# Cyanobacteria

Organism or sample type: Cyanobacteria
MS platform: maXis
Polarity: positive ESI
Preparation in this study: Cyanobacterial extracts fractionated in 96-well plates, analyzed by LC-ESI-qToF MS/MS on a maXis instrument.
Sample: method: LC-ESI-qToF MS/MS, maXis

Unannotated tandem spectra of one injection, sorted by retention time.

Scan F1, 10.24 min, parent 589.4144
156.9503 (25), 173.0845 (17), 227.0565 (22), 238.2166 (18), 295.1984 (18), 337.1536 (20), 367.0886 (22), 375.2395 (19), 388.8598 (35), 453.1460 (17), 456.7753 (22), 504.4547 (17), 521.4915 (18), 522.4918 (20), 544.4664 (18), 545.3676 (18), 554.8708 (21), 555.3584 (18), 571.4825 (27), 572.3033 (19), 587.4255 (100), 587.5050 (18)

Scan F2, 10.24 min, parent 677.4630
107.0844 (35), 142.9390 (54), 149.0955 (33), 158.9629 (30), 174.1383 (40), 175.1139 (32), 199.0972 (28), 200.9492 (30), 236.1631 (38), 271.0771 (38), 282.1078 (33), 294.0985 (30), 311.2485 (30), 370.3329 (32), 475.2559 (34), 492.2467 (28), 512.5322 (35), 665.7214 (29), 666.4764 (39), 674.3889 (30), 675.4299 (100), 675.4806 (60)

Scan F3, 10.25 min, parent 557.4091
105.0676 (22), 226.9527 (45), 262.2641 (28), 283.2789 (25), 285.3055 (24), 296.1874 (24), 309.3030 (23), 345.0778 (23), 374.2687 (24), 415.3306 (22), 453.4341 (32), 457.2730 (22), 470.2064 (31), 510.5207 (26), 553.8071 (25), 553.8774 (34), 554.4702 (100), 554.8812 (27), 555.3054 (79), 555.3878 (26), 555.4730 (64), 555.7618 (23)

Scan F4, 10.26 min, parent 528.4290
91.0571 (28), 105.0697 (74), 133.0825 (23), 189.1387 (22), 226.9453 (39), 260.1993 (25), 328.1274 (23), 362.9333 (23), 394.8848 (24), 424.2727 (28), 424.3915 (100), 424.4331 (26), 426.3971 (25), 428.4250 (25), 438.4146 (24), 441.3207 (23), 477.6889 (24), 494.5016 (24), 521.8557 (27), 525.2924 (97), 526.2863 (30), 526.4282 (26)

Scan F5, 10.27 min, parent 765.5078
60.0010 (54), 140.0660 (59), 180.1667 (54), 197.1227 (66), 218.9205 (66), 226.1281 (67), 226.9536 (100), 249.1198 (56), 254.1454 (54), 270.9818 (73), 340.3004 (54), 341.1560 (54), 465.2230 (63), 465.3661 (84), 498.9069 (60), 689.4883 (55), 693.7432 (57), 696.3665 (61), 761.5792 (82), 762.5604 (68), 763.4256 (72), 763.5215 (55)

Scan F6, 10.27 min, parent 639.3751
157.1076 (43), 228.9920 (40), 261.1311 (44), 283.2591 (100), 284.2639 (92), 306.9419 (34), 370.9117 (38), 371.2184 (39), 379.9266 (36), 419.3517 (35), 423.2813 (39), 432.9215 (36), 492.2560 (35), 504.9514 (35), 543.7242 (41), 544.7827 (39), 562.3001 (34), 568.3117 (43), 569.3093 (46), 629.2606 (39), 636.3287 (49), 636.4684 (39)

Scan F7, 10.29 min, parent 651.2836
226.9500 (34), 243.9519 (26), 430.9105 (35), 435.2053 (25), 447.9062 (77), 463.2145 (25), 477.2206 (25), 498.8973 (39), 549.2933 (33), 561.2795 (32), 563.3000 (32), 573.4749 (33), 577.2950 (26), 578.2841 (100), 579.2922 (64), 580.2928 (38), 580.4501 (39), 581.4619 (36), 633.3063 (30), 648.4681 (32), 648.5009 (28), 649.4504 (64)

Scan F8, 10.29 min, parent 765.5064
108.0796 (25), 168.9803 (24), 184.0988 (24), 211.0862 (24), 220.9423 (28), 226.9509 (100), 264.9852 (23), 288.1333 (23), 292.2556 (29), 363.9391 (24), 428.3698 (23), 430.9025 (45), 498.9106 (44), 507.3024 (25), 546.3079 (24), 611.5361 (23), 686.7796 (30), 687.5204 (23), 700.1956 (27), 729.9631 (27), 748.9355 (23), 763.4827 (24)

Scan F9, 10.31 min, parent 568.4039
142.9382 (28), 144.0788 (63), 158.9619 (71), 226.9534 (100), 228.9591 (15), 231.9651 (15), 294.9397 (38), 297.0826 (18), 302.2363 (23), 362.9279 (62), 363.9289 (38), 423.3063 (18), 426.4077 (42), 427.4161 (16), 430.9149 (52), 441.3270 (19), 470.2936 (17), 501.4788 (16), 530.5240 (16), 532.3633 (18), 566.3552 (27), 566.6044 (18)

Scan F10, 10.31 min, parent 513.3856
175.0379 (36), 243.9375 (50), 260.9063 (39), 263.0645 (54), 263.0870 (38), 306.8896 (60), 308.8068 (30), 362.9368 (31), 381.3014 (33), 409.2218 (30), 427.2748 (39), 455.3525 (38), 471.1149 (100), 473.1003 (52), 475.3696 (36), 479.4613 (36), 510.3420 (34), 510.4763 (50), 510.5608 (47), 510.8399 (34), 511.3533 (33), 511.5616 (52)

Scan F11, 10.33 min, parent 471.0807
87.8687 (6), 116.0521 (10), 128.1632 (6), 129.9877 (6), 172.1164 (17), 173.1185 (6), 200.9503 (10), 214.0164 (7), 252.9731 (6), 265.9631 (21), 315.0948 (6), 336.9496 (6), 360.4055 (6), 404.2451 (6), 413.8159 (7), 427.2850 (8), 428.2805 (9), 441.2542 (6), 468.2631 (6), 468.3018 (7), 469.2473 (6), 469.3871 (100)

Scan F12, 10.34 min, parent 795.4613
185.0487 (38), 203.0510 (51), 226.9504 (66), 251.1343 (33), 261.2149 (28), 306.8410 (30), 322.2245 (34), 346.7959 (28), 420.9756 (28), 517.2772 (68), 519.2920 (100), 520.0211 (28), 541.3699 (27), 573.2378 (30), 639.5416 (27), 727.4624 (34), 750.3521 (28), 791.5365 (39), 792.0121 (28), 792.5314 (30), 793.4533 (27), 793.5430 (40)

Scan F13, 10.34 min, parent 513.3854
158.9722 (20), 184.8880 (23), 201.1047 (20), 226.9511 (22), 242.9241 (22), 263.0683 (21), 282.3089 (42), 284.3220 (23), 306.9073 (21), 349.1792 (19), 373.2152 (27), 415.3840 (19), 433.2396 (20), 453.7849 (21), 471.1007 (63), 473.0868 (23), 492.5611 (22), 510.3463 (29), 510.5607 (68), 510.8345 (22), 511.3398 (24), 511.5514 (100)

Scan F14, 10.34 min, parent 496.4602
154.9922 (8), 158.9626 (13), 188.1456 (12), 190.8808 (7), 226.9512 (53), 228.1813 (7), 299.2233 (7), 362.9218 (23), 367.2761 (9), 381.8193 (8), 407.2194 (11), 424.3894 (22), 425.3924 (17), 427.4105 (13), 428.4150 (14), 453.7910 (7), 455.3247 (11), 456.3088 (7), 493.4581 (7), 494.3947 (7), 494.4725 (100), 494.5607 (22)

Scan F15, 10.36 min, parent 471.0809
116.0526 (6), 139.1491 (7), 171.1421 (9), 172.1145 (22), 173.0295 (7), 173.1190 (6), 181.1245 (7), 219.2123 (9), 239.0871 (6), 254.9998 (7), 265.9648 (7), 279.2843 (6), 286.0259 (6), 332.8162 (7), 374.1847 (8), 442.2371 (6), 467.8541 (6), 468.2916 (10), 468.3449 (6), 468.8016 (6), 469.2925 (14), 469.3846 (100)

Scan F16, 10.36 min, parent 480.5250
97.1001 (56), 111.1150 (53), 122.0930 (68), 156.9880 (64), 161.1443 (85), 193.7898 (59), 228.2640 (49), 243.9426 (51), 270.3217 (51), 272.9452 (51), 329.2426 (50), 340.9248 (79), 342.2636 (49), 347.8975 (49), 377.2166 (49), 382.8340 (62), 390.2247 (50), 413.2655 (63), 441.2992 (100), 442.2918 (63), 446.2765 (49), 478.2883 (68)

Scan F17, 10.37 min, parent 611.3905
111.1129 (43), 134.1085 (54), 156.0991 (42), 226.9530 (77), 227.9514 (47), 245.1095 (47), 257.2132 (45), 267.2154 (53), 283.9631 (52), 326.2774 (42), 354.3374 (56), 363.2408 (49), 377.3557 (43), 437.9454 (47), 486.3490 (48), 494.9801 (54), 517.8994 (58), 542.5003 (52), 578.3809 (43), 608.2728 (62), 608.9489 (100), 609.3879 (86)

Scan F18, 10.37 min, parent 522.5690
145.9512 (51), 209.0296 (56), 215.1651 (56), 227.2069 (49), 265.1699 (63), 270.3248 (51), 271.2743 (52), 327.1227 (46), 354.1950 (54), 375.1862 (51), 385.1777 (64), 437.1295 (57), 439.2750 (47), 447.3323 (47), 482.3022 (47), 488.8405 (57), 503.3066 (49), 507.5937 (63), 519.3050 (53), 520.3116 (53), 520.4828 (100), 520.5749 (64)

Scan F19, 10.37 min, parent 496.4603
147.1099 (9), 158.9628 (30), 175.1116 (8), 188.1413 (11), 202.1573 (14), 203.1758 (8), 207.1407 (11), 226.9507 (73), 229.2121 (11), 256.2693 (8), 362.9223 (14), 424.3924 (9), 426.4084 (18), 427.4120 (22), 428.4222 (11), 430.9133 (17), 453.2655 (8), 455.3142 (16), 457.1224 (12), 482.4771 (8), 494.4714 (100), 494.5626 (23)

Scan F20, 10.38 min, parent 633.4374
150.1275 (30), 158.9643 (25), 164.9174 (14), 171.0637 (22), 200.1022 (22), 226.9523 (48), 287.1472 (15), 362.9276 (82), 430.9174 (100), 432.9946 (15), 487.3757 (13), 498.9079 (19), 529.9146 (13), 566.8801 (15), 569.3134 (21), 580.3679 (13), 600.9100 (13), 615.0885 (14), 620.6138 (15), 630.3276 (13), 631.2783 (24), 631.4596 (16)

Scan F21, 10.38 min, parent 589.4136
128.0481 (40), 186.0873 (65), 188.0700 (40), 215.0884 (57), 226.0621 (41), 258.0688 (43), 266.9873 (46), 366.3760 (39), 377.1927 (63), 391.2102 (52), 427.0973 (37), 463.3064 (45), 464.3045 (43), 503.3374 (37), 522.4500 (59), 524.3586 (38), 525.2881 (63), 555.3163 (45), 587.3359 (39), 587.3839 (54), 587.4285 (100), 587.4916 (40)

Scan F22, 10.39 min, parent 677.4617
116.0520 (33), 129.9921 (41), 142.9361 (51), 165.0886 (33), 170.0994 (68), 185.0733 (52), 189.1496 (42), 198.9681 (35), 199.0916 (46), 213.1175 (32), 226.9479 (56), 270.9789 (33), 303.1393 (88), 336.9266 (63), 337.3218 (37), 352.2458 (33), 406.9389 (43), 425.2239 (39), 456.8477 (36), 532.3775 (37), 675.4201 (100), 675.5382 (76)

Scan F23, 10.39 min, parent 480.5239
98.0592 (31), 146.9718 (32), 200.8843 (39), 216.9198 (34), 228.2667 (37), 242.2790 (35), 255.0661 (50), 266.1036 (30), 310.0455 (37), 327.1474 (36), 341.2072 (30), 343.2689 (43), 348.8032 (34), 359.2423 (48), 414.4065 (35), 441.2964 (100), 444.4405 (42), 446.2841 (36), 447.2769 (34), 457.2136 (44), 463.3917 (35), 477.2862 (36)

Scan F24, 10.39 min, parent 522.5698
164.0674 (24), 184.8959 (22), 194.1276 (20), 217.0986 (19), 229.0340 (26), 245.2307 (23), 270.3151 (36), 312.2500 (25), 385.1732 (20), 386.1893 (22), 390.3577 (21), 393.1740 (25), 450.4161 (20), 488.3207 (23), 503.3156 (24), 504.3118 (19), 504.8705 (28), 519.3670 (20), 519.4124 (20), 519.8524 (21), 520.3457 (20), 520.4927 (100)

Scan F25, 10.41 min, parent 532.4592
105.0694 (17), 138.1342 (3), 142.9365 (4), 160.1149 (3), 224.1422 (3), 254.2879 (3), 275.1585 (3), 336.3683 (3), 376.2346 (3), 424.3917 (23), 425.3970 (10), 426.4114 (11), 427.4089 (7), 428.4183 (4), 471.9081 (4), 487.3296 (4), 528.4529 (6), 529.4603 (14), 529.5591 (6), 530.3125 (3), 530.4699 (100), 530.5250 (19)

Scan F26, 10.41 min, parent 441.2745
109.1038 (23), 123.0755 (25), 139.1112 (29), 194.0776 (23), 199.0943 (31), 228.2034 (23), 253.1024 (23), 285.1609 (23), 299.1848 (27), 315.1614 (28), 319.1021 (23), 371.1605 (21), 410.7159 (24), 438.2355 (43), 438.7987 (32), 439.2813 (100), 439.3548 (25), 439.5243 (20)

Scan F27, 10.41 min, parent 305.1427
171.0636 (37), 246.0883 (43), 284.7981 (33), 299.3191 (37), 303.0998 (48), 303.1360 (100), 303.1869 (51)

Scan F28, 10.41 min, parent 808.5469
226.9536 (54), 244.1006 (57), 306.1959 (56), 308.1106 (54), 314.0847 (51), 316.2504 (57), 327.2408 (56), 380.2133 (54), 387.1205 (51), 387.2810 (58), 390.2721 (56), 401.9309 (65), 401.9668 (56), 425.3510 (50), 433.2263 (59), 497.2929 (55), 499.8835 (51), 523.5840 (65), 675.4026 (100), 678.5421 (51), 714.3353 (65), 791.8481 (52)

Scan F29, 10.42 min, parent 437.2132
140.9622 (49), 147.9895 (46), 161.1440 (43), 172.1168 (49), 175.0085 (55), 185.0149 (66), 187.1159 (51), 188.2009 (54), 253.8882 (44), 266.1197 (45), 303.2535 (56), 346.3210 (42), 369.1580 (52), 381.2967 (43), 396.3370 (49), 397.3241 (53), 398.2330 (50), 410.1756 (42), 434.2968 (76), 435.2176 (46), 435.2616 (82), 435.2927 (100)

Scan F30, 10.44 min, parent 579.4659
155.0490 (54), 175.1509 (62), 226.9511 (70), 283.2657 (52), 306.1857 (54), 306.8890 (82), 376.2080 (67), 401.2015 (56), 441.2916 (100), 442.3037 (68), 457.3032 (68), 469.2252 (54), 485.2869 (56), 510.3363 (62), 542.5043 (56), 563.5396 (55), 570.3582 (59), 576.4602 (77), 576.8928 (55), 577.3887 (89), 577.5109 (72), 577.8874 (59)

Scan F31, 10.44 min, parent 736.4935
160.9674 (46), 205.1579 (42), 226.9485 (100), 272.0087 (48), 295.1610 (57), 359.8840 (54), 374.1843 (49), 383.1140 (58), 401.9553 (53), 415.1443 (48), 430.9115 (82), 436.8462 (43), 503.3159 (52), 533.2736 (50), 533.3195 (58), 553.3581 (47), 603.4521 (58), 712.4437 (50), 718.3361 (52), 733.5383 (78), 734.5530 (94), 734.6193 (53)

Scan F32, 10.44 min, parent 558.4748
105.0668 (43), 154.1607 (30), 158.9613 (27), 182.9743 (30), 191.1116 (29), 226.9518 (32), 259.7854 (32), 289.1371 (26), 313.2250 (35), 316.3038 (26), 448.4310 (26), 455.4708 (36), 462.4371 (25), 473.3146 (36), 493.1173 (27), 500.1911 (28), 508.3018 (25), 554.4700 (48), 554.8645 (30), 555.4810 (55), 556.4406 (33), 556.4847 (100)

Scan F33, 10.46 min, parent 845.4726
134.0926 (17), 158.1074 (17), 226.9502 (32), 243.9399 (25), 263.0875 (19), 265.0894 (17), 326.1774 (17), 340.3576 (21), 360.2682 (20), 424.4747 (19), 427.2488 (18), 427.2832 (39), 441.2979 (72), 442.3042 (21), 508.5394 (56), 543.2938 (100), 544.2963 (21), 785.9766 (20), 830.4768 (22), 832.4850 (21), 842.5704 (16), 843.7156 (18)

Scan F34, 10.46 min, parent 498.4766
148.1087 (20), 158.9673 (15), 219.1420 (17), 226.9529 (81), 294.9410 (39), 309.3182 (17), 362.9284 (38), 426.4091 (22), 428.4239 (23), 429.4277 (27), 430.4242 (23), 435.2226 (15), 448.8159 (16), 457.1215 (18), 495.3411 (15), 495.4733 (39), 495.5692 (34), 495.8447 (15), 496.3307 (25), 496.4869 (100), 496.5712 (18), 496.8467 (15)

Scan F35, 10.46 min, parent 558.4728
105.0694 (41), 107.0890 (12), 109.1001 (13), 134.9952 (13), 159.0446 (12), 226.9509 (14), 275.1497 (16), 303.9794 (12), 312.2581 (11), 336.9393 (12), 352.8972 (13), 390.2647 (11), 404.9183 (11), 410.0886 (16), 450.4186 (26), 460.2926 (12), 470.3074 (11), 502.3178 (12), 555.4760 (24), 555.5527 (11), 556.3317 (11), 556.4880 (100)

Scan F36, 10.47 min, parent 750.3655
175.1462 (11), 226.9560 (17), 260.0652 (10), 292.9403 (9), 301.1513 (10), 331.1416 (13), 387.3883 (12), 416.6797 (9), 430.9118 (14), 517.0267 (9), 646.8306 (12), 683.4471 (19), 686.4523 (13), 709.3807 (100), 710.2822 (10), 710.3820 (59), 711.3813 (41), 712.3751 (23), 748.4271 (12), 748.5121 (20), 748.5557 (9), 748.6392 (10)

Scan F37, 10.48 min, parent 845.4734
211.0635 (24), 226.9511 (80), 239.2446 (21), 295.1074 (21), 362.9269 (32), 424.4912 (41), 425.4965 (27), 427.2819 (90), 428.2903 (38), 429.2593 (22), 441.2999 (100), 442.3052 (27), 443.3018 (29), 508.5421 (25), 543.2920 (100), 544.2951 (39), 580.3414 (19), 621.4495 (19), 815.0748 (21), 830.4741 (26), 842.5670 (21), 843.5060 (24)

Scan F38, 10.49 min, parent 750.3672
234.0008 (10), 301.2101 (9), 313.2684 (9), 333.1620 (11), 346.2485 (9), 399.3634 (9), 466.3499 (9), 477.9254 (10), 517.0792 (9), 549.7986 (9), 570.7928 (9), 669.4469 (9), 683.4403 (10), 693.3477 (10), 695.3608 (21), 708.6057 (9), 709.3832 (100), 710.3836 (38), 711.3851 (49), 712.3852 (43), 746.4543 (11), 747.8481 (9)

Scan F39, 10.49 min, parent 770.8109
158.9652 (18), 226.9523 (100), 265.9688 (13), 353.2190 (12), 362.9248 (38), 363.9304 (14), 381.3295 (12), 400.2707 (12), 422.7710 (13), 430.9175 (14), 498.8972 (20), 499.9169 (12), 502.3359 (12), 548.4555 (15), 566.8896 (23), 589.3845 (14), 691.4224 (18), 705.4958 (16), 764.4292 (12), 766.6371 (12), 767.3812 (21), 768.5720 (15)

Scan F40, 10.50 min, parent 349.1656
109.0977 (55), 160.1328 (100), 169.9854 (75), 234.1280 (58), 281.9511 (56), 283.1051 (52), 307.2271 (44), 347.1215 (38), 347.1591 (82)

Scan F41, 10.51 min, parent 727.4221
158.9665 (65), 217.1927 (50), 226.7451 (53), 226.9546 (72), 252.8771 (46), 253.8823 (53), 289.1373 (49), 305.1839 (51), 308.1635 (53), 320.8598 (84), 363.9389 (51), 426.4030 (52), 430.9129 (52), 447.8963 (46), 523.3708 (47), 530.3551 (49), 681.9740 (52), 685.4464 (53), 704.4671 (51), 723.5274 (100), 724.5407 (50), 725.6334 (72)

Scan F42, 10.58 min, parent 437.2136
122.0930 (41), 184.8878 (83), 214.2611 (56), 241.1810 (38), 242.9334 (39), 243.9394 (36), 252.8655 (35), 313.0845 (38), 315.1591 (33), 320.8632 (33), 357.1562 (40), 360.3148 (54), 361.7366 (38), 369.8626 (37), 388.8460 (42), 393.2851 (45), 417.2234 (34), 434.3039 (40), 435.2491 (60), 435.2908 (100), 435.3484 (26), 435.4001 (27)

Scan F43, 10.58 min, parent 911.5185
158.9665 (18), 191.0954 (12), 199.1481 (10), 226.9516 (41), 247.9185 (11), 270.9925 (11), 274.1498 (12), 290.2799 (16), 294.9511 (10), 349.1495 (10), 362.9276 (15), 430.9148 (11), 441.3155 (18), 473.3714 (10), 494.5650 (100), 495.5690 (35), 496.5767 (12), 497.5853 (22), 657.3372 (19), 787.8284 (10), 907.6417 (14), 909.6429 (20)

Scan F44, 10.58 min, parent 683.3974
118.0762 (36), 158.9630 (60), 179.1559 (38), 209.0440 (35), 226.9525 (45), 267.1633 (32), 273.0702 (31), 311.3053 (39), 331.2243 (30), 350.8695 (29), 400.8552 (34), 429.2310 (30), 441.3294 (29), 485.3532 (30), 530.5341 (30), 561.4823 (29), 598.8807 (32), 642.5193 (32), 679.5007 (64), 680.4954 (66), 681.3921 (62), 681.4396 (100)

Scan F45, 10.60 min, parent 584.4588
135.0016 (38), 189.0866 (36), 226.9505 (83), 294.2487 (38), 296.3484 (38), 310.9116 (50), 315.1788 (59), 325.0665 (35), 361.8873 (34), 362.9242 (38), 366.3112 (33), 389.2653 (35), 399.6839 (33), 441.3202 (100), 447.9107 (53), 449.7085 (41), 451.2332 (45), 470.2409 (33), 581.3615 (43), 582.3981 (67), 582.4586 (81), 582.5058 (57)

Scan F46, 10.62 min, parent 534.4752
105.0694 (15), 142.9341 (7), 352.3616 (8), 398.3648 (10), 399.3674 (7), 425.4008 (7), 426.4086 (10), 427.4137 (9), 428.4227 (28), 429.4270 (9), 430.4218 (9), 434.3005 (7), 452.2152 (8), 452.7529 (7), 489.7989 (7), 520.4431 (9), 531.3380 (20), 531.4733 (11), 531.5322 (16), 532.3613 (19), 532.4852 (100), 532.8666 (12)

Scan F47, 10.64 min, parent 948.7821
201.0736 (9), 226.9513 (37), 228.9560 (8), 261.0573 (8), 265.9741 (10), 269.0075 (9), 357.2050 (7), 362.9184 (16), 421.0572 (7), 441.2948 (100), 442.2991 (24), 560.9164 (7), 606.3795 (8), 677.4395 (8), 744.8019 (8), 822.4582 (8), 833.5330 (9), 838.9137 (8), 871.6026 (7), 903.0375 (9), 945.7761 (9), 946.6699 (7)

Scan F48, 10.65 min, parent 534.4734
122.1527 (14), 130.9905 (17), 235.2261 (15), 243.9396 (14), 265.9685 (27), 313.1274 (15), 353.3610 (15), 362.9306 (14), 416.9723 (15), 424.3887 (14), 426.4093 (23), 428.4287 (73), 429.4290 (31), 453.7962 (15), 471.4389 (16), 499.3206 (14), 530.4784 (18), 531.4761 (44), 531.5269 (18), 532.3591 (32), 532.4855 (100), 532.8462 (20)

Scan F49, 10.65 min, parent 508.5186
184.8965 (9), 226.9493 (16), 254.2942 (9), 256.2661 (12), 276.0979 (10), 284.3011 (9), 285.2865 (9), 287.9785 (8), 300.7957 (12), 311.0180 (10), 372.1595 (9), 410.7458 (10), 437.2486 (11), 438.2275 (9), 440.4189 (9), 441.2956 (100), 442.3035 (17), 443.2995 (14), 505.3733 (9), 505.5172 (9), 506.3670 (9), 506.8059 (8)

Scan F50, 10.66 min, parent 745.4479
142.9402 (11), 158.9669 (13), 226.9549 (7), 272.1212 (6), 294.9603 (7), 329.0771 (9), 348.2472 (7), 356.3150 (7), 441.2986 (10), 469.2838 (8), 568.5648 (6), 678.4434 (8), 679.4408 (9), 693.3500 (8), 709.3804 (100), 709.5233 (10), 710.3813 (14), 711.3764 (9), 741.3400 (6), 742.4842 (8), 743.4707 (8), 743.5544 (9)

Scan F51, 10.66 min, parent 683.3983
133.0990 (51), 161.7945 (51), 226.9507 (100), 267.1834 (54), 269.1746 (60), 276.2038 (54), 311.3024 (63), 382.3521 (52), 413.2542 (76), 430.9240 (55), 447.8889 (55), 473.1039 (61), 553.3083 (70), 613.3331 (99), 614.3506 (79), 614.4739 (52), 615.4789 (59), 652.3949 (74), 664.5127 (55), 679.4615 (96), 680.5445 (73), 681.2223 (62)

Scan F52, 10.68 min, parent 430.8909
140.1463 (8), 149.0225 (7), 150.1256 (6), 158.9629 (11), 226.9517 (100), 227.9502 (5), 294.9371 (12), 295.9828 (12), 311.2941 (9), 362.9241 (7), 375.1943 (6), 386.8750 (6), 389.1918 (7), 415.2419 (7), 428.2095 (6), 428.2571 (8), 428.2845 (6), 428.3577 (6), 428.4208 (4), 429.1942 (6), 429.2382 (6), 429.3130 (41)

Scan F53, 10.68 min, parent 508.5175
214.1622 (12), 217.0798 (11), 226.9458 (11), 240.2704 (10), 256.2650 (16), 276.1538 (11), 284.2944 (30), 311.7165 (13), 312.8348 (9), 371.1627 (14), 372.9849 (9), 375.7573 (11), 375.7843 (10), 422.2304 (11), 438.2462 (14), 441.2993 (100), 443.3033 (14), 449.2208 (9), 460.2495 (13), 471.0991 (16), 505.4174 (13), 506.5689 (13)

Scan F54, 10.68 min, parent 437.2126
115.0746 (17), 119.0840 (18), 135.0020 (16), 137.0794 (18), 158.9591 (20), 204.0876 (16), 229.1099 (16), 252.8784 (16), 257.1145 (15), 302.9945 (16), 320.8581 (27), 321.8712 (22), 326.9143 (18), 371.0044 (16), 371.1680 (34), 374.2616 (16), 387.1020 (19), 394.1740 (16), 423.1387 (20), 434.2917 (46), 435.2880 (100), 435.4091 (16)

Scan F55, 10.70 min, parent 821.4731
203.0511 (42), 205.0695 (40), 223.1576 (45), 226.9534 (58), 339.2587 (39), 410.0315 (40), 443.3008 (46), 456.8315 (42), 494.5641 (37), 498.8974 (47), 517.2780 (82), 518.2755 (58), 519.2896 (68), 537.4598 (41), 544.3004 (37), 545.3100 (100), 583.8740 (36), 655.4216 (38), 661.4525 (38), 817.4364 (39), 818.5195 (50), 819.4783 (51)

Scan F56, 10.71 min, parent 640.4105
211.0515 (23), 226.9510 (50), 257.2419 (25), 262.2292 (20), 283.2644 (100), 288.1603 (25), 288.9345 (21), 298.0369 (23), 300.9574 (22), 330.7356 (22), 355.3646 (21), 442.2905 (25), 501.2070 (22), 524.4644 (22), 541.4395 (26), 569.3100 (30), 603.3551 (26), 606.3998 (21), 611.9005 (25), 637.7564 (21), 637.8921 (21), 638.1484 (21)

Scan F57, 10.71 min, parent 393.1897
164.0652 (45), 226.9448 (46), 241.9326 (64), 243.9364 (60), 250.7530 (49), 304.9512 (46), 350.1096 (47), 389.7964 (47), 390.2546 (100), 391.1373 (46), 391.1763 (59), 391.2323 (60), 391.2618 (78)

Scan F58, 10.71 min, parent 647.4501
150.1279 (60), 158.9646 (63), 226.9543 (100), 290.9134 (60), 335.2933 (51), 373.2768 (56), 447.9078 (74), 473.9085 (52), 506.7557 (57), 507.3428 (54), 515.9057 (65), 545.3873 (63), 576.5064 (52), 578.5103 (53), 580.3929 (53), 582.4437 (70), 584.3790 (57), 611.4182 (77), 632.0550 (57), 645.4861 (93), 645.5699 (67), 645.6053 (76)

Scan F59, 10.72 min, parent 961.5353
159.0669 (15), 164.9252 (18), 218.9206 (15), 226.9541 (23), 227.9574 (14), 266.9519 (14), 362.9215 (21), 431.9136 (17), 441.3006 (49), 442.3113 (19), 497.3029 (21), 536.4727 (14), 547.4478 (14), 591.2624 (21), 623.1307 (14), 659.3602 (100), 660.3596 (31), 661.3716 (29), 705.3426 (25), 706.3494 (29), 799.5332 (19), 911.4292 (16)

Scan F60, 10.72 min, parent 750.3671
226.9517 (4), 259.2053 (2), 653.3185 (3), 693.3473 (5), 694.3503 (3), 695.3463 (3), 709.3807 (100), 710.3834 (44), 711.3802 (58), 712.3792 (19), 713.3827 (3)

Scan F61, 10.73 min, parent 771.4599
145.0499 (18), 158.9624 (38), 160.9675 (17), 185.0421 (17), 191.1503 (21), 226.9514 (93), 333.2368 (36), 402.2349 (17), 430.9175 (24), 494.5618 (18), 495.2889 (45), 496.2965 (27), 498.9054 (46), 517.2761 (100), 518.2775 (21), 627.1112 (18), 634.8709 (41), 636.3948 (18), 690.4261 (17), 702.8837 (23), 768.7010 (27), 769.3275 (25)

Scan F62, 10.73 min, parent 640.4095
122.0974 (41), 134.0255 (45), 198.9796 (41), 207.1292 (47), 214.1707 (45), 226.9535 (68), 243.1740 (41), 283.1855 (41), 283.2617 (100), 318.8219 (40), 394.4185 (45), 471.1138 (72), 559.4845 (46), 570.4454 (92), 571.4384 (74), 575.8803 (41), 596.4006 (48), 637.5095 (51), 637.9637 (45), 638.4036 (45), 638.4915 (66), 638.6122 (45)

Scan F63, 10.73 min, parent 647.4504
155.0739 (44), 158.9624 (61), 197.1172 (46), 215.0833 (42), 226.9532 (82), 303.1466 (37), 365.7483 (46), 426.3126 (43), 442.8725 (62), 447.9031 (70), 459.2974 (45), 488.3697 (39), 512.2537 (43), 513.9666 (37), 515.9084 (54), 574.3470 (41), 576.8884 (41), 582.6096 (38), 644.5082 (76), 645.3782 (71), 645.4183 (57), 645.4814 (100)
